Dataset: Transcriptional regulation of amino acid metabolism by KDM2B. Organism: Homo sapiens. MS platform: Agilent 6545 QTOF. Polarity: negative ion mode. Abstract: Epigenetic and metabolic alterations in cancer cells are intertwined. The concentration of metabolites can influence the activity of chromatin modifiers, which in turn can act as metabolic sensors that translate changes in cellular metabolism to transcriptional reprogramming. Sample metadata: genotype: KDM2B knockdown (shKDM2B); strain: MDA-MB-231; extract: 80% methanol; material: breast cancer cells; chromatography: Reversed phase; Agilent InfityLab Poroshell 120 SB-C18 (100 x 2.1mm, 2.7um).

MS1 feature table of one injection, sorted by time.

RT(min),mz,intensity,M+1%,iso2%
6.32,462.1141,4.1e4,23,-
6.34,131.0335,7.0e4,-,-
6.35,443.1703,5.9e4,20,30
6.35,518.2235,5.6e4,46,-
6.36,287.1250,5.1e4,-,-
6.38,203.0339,7.0e4,-,-
6.41,232.1188,2.6e5,-,-
6.41,268.0953,8.0e4,-,-
6.41,299.1168,4.7e4,18,-
6.42,278.1244,1.2e5,-,-
6.42,203.0203,6.9e4,-,-
6.42,146.0811,4.4e4,-,-
6.48,161.0445,7.0e4,-,-
6.49,699.3201,2.5e5,72,-
6.49,339.1022,1.3e5,14,-
6.52,500.3092,1.2e5,26,-
6.54,302.1514,1.7e5,-,-
6.55,295.1120,4.6e4,19,-
6.56,784.1508,2.7e5,32,9
6.56,203.0339,7.2e4,-,-
6.57,331.1401,5.6e4,-,-
6.58,599.3520,8.2e4,31,8
6.58,248.0412,6.8e4,-,-
6.58,190.0177,6.0e4,-,-
6.58,630.7863,1.2e5,57,-
6.62,356.0921,1.0e5,16,-
6.63,164.9263,1.2e5,-,-
6.63,243.0873,6.2e4,-,-
6.64,358.1983,3.9e4,-,-
6.67,364.1881,3.8e4,25,-
6.68,706.2183,7.0e4,28,13
6.68,684.3755,4.4e4,85,-
6.69,228.0426,6.7e4,-,-
6.70,812.3232,8.6e4,40,15
6.70,231.0866,3.8e4,-,-
6.71,254.0670,4.6e4,-,-
6.72,235.0222,7.1e4,-,-
6.73,188.0920,2.6e5,-,-
6.74,316.1872,5.3e4,-,-
6.74,396.1869,5.0e4,-,-
6.76,680.3173,8.8e4,70,-
6.76,131.0335,6.6e4,-,-
6.77,402.1340,4.1e4,-,-
6.79,92.9265,5.2e4,-,-
6.81,363.1114,5.3e4,23,30
6.81,334.1772,4.2e4,24,-
6.81,687.3270,4.2e4,81,-
6.84,154.0133,4.7e4,-,-
6.84,93.0064,4.3e4,-,-
6.84,200.0377,4.2e4,-,-
6.87,243.0873,6.8e4,-,-
6.88,607.2585,1.4e5,30,10
6.88,130.9912,7.0e4,-,-
6.91,270.0253,9.2e4,-,-
6.92,131.0335,6.7e4,-,-
6.92,158.0107,4.7e4,-,-
6.95,487.1957,4.5e4,23,-
6.96,215.0921,3.1e5,-,-
6.96,472.2416,1.0e5,25,-
6.96,244.0284,3.9e4,-,-
6.97,241.1189,1.6e5,13,-
6.97,92.9265,5.1e4,-,-
6.98,144.9907,9.3e4,-,-
6.99,229.1077,1.2e5,12,-
6.99,188.0217,4.8e4,-,-
7.02,185.0268,2.5e5,10,-
7.02,189.0179,6.1e4,-,-
7.02,168.8351,4.3e4,-,-
7.04,385.2462,7.1e4,19,-
7.05,300.1932,3.0e5,14,-
7.05,505.1981,1.4e5,23,5
7.05,158.0810,1.1e5,-,-
7.06,101.0230,1.3e5,-,-
7.06,344.1828,4.0e4,-,-
7.08,599.3520,1.7e5,30,7
7.08,257.1026,6.2e4,15,-
7.08,398.1519,4.1e4,15,43
7.10,145.0495,1.0e5,-,-
7.15,764.8401,3.1e5,73,-
7.15,279.1479,1.5e5,13,31
7.15,234.0254,9.1e4,-,-
7.15,295.1119,4.8e4,14,-
7.17,455.2519,1.0e5,28,6
7.17,206.0324,3.9e4,-,-
7.18,92.9942,4.5e4,-,-
7.18,120.0441,3.9e4,-,-
7.19,719.3441,1.0e5,70,-
7.19,144.9907,8.9e4,-,-
7.22,659.2549,3.8e4,31,-
7.22,166.9231,4.0e4,-,-
7.24,585.2195,2.6e5,31,9
7.24,440.2142,3.9e4,23,-
7.25,252.0879,3.1e5,14,-
7.27,243.0874,4.3e4,-,-
7.28,339.1021,6.4e4,18,-
7.28,626.3992,4.2e4,36,-
7.29,399.2719,5.4e4,22,-
7.30,241.1188,2.7e5,12,-
7.30,231.0499,4.7e4,-,-
7.30,271.1185,3.9e4,-,-
